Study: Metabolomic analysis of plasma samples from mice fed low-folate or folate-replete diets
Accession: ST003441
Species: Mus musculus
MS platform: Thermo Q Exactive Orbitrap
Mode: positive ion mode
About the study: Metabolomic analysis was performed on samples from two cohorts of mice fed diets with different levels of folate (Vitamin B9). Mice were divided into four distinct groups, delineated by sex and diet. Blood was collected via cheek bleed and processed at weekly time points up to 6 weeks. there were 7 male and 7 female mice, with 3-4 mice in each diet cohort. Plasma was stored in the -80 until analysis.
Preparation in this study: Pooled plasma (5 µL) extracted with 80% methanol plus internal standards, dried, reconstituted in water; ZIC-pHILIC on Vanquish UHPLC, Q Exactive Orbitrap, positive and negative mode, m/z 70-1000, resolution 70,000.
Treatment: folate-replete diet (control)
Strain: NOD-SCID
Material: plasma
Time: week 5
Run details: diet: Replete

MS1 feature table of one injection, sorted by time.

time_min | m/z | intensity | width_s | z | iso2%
0.90 | 212.128 | 8.2e4 | 12 | - | -
0.92 | 212.104 | 2.3e5 | 35 | - | -
0.94 | 212.175 | 1.2e5 | 70 | - | -
0.96 | 181.122 | 6.2e4 | 28 | - | -
1.00 | 154.123 | 6.8e4 | 79 | - | -
1.06 | 212.109 | 1.1e5 | 40 | - | -
1.06 | 134.071 | 7.0e4 | 40 | - | -
1.08 | 275.164 | 6.1e4 | 75 | - | -
1.10 | 135.144 | 1.1e5 | 76 | - | -
1.10 | 338.161 | 7.8e4 | 52 | - | -
1.10 | 147.081 | 6.5e4 | 46 | - | -
1.12 | 98.071 | 6.8e5 | 11 | - | -
1.12 | 103.087 | 6.6e5 | 7 | - | -
1.12 | 151.098 | 3.9e5 | 5 | - | -
1.12 | 153.114 | 3.0e5 | 10 | - | -
1.12 | 128.082 | 2.5e5 | 12 | - | -
1.12 | 111.092 | 2.5e5 | 10 | - | -
1.12 | 84.056 | 1.5e5 | 12 | - | -
1.12 | 139.098 | 8.3e4 | 11 | - | -
1.12 | 155.093 | 7.1e4 | 11 | - | -
1.12 | 167.093 | 6.4e4 | 11 | - | -
1.14 | 212.106 | 2.5e5 | 23 | - | -
1.16 | 212.081 | 1.1e5 | 22 | - | -
1.16 | 318.300 | 6.4e4 | 31 | - | -
1.16 | 515.988 | 6.1e4 | 47 | - | -
1.19 | 105.954 | 8.2e4 | 86 | - | -
1.21 | 164.093 | 8.7e4 | 8 | - | -
1.21 | 205.108 | 7.2e4 | 17 | - | -
1.21 | 165.077 | 6.9e4 | 30 | - | -
1.21 | 168.113 | 6.8e4 | 39 | - | -
1.21 | 191.093 | 6.4e4 | 22 | - | -
1.21 | 244.119 | 6.3e4 | 19 | - | -
1.23 | 137.082 | 1.9e5 | 12 | - | -
1.23 | 154.098 | 8.1e4 | 19 | - | -
1.23 | 199.217 | 7.2e4 | 41 | - | -
1.23 | 152.107 | 6.2e4 | 16 | - | -
1.25 | 96.064 | 6.3e4 | 63 | - | -
1.25 | 130.050 | 6.1e4 | 37 | - | -
1.29 | 233.915 | 2.4e5 | 58 | - | -
1.29 | 212.078 | 6.9e4 | 8 | - | -
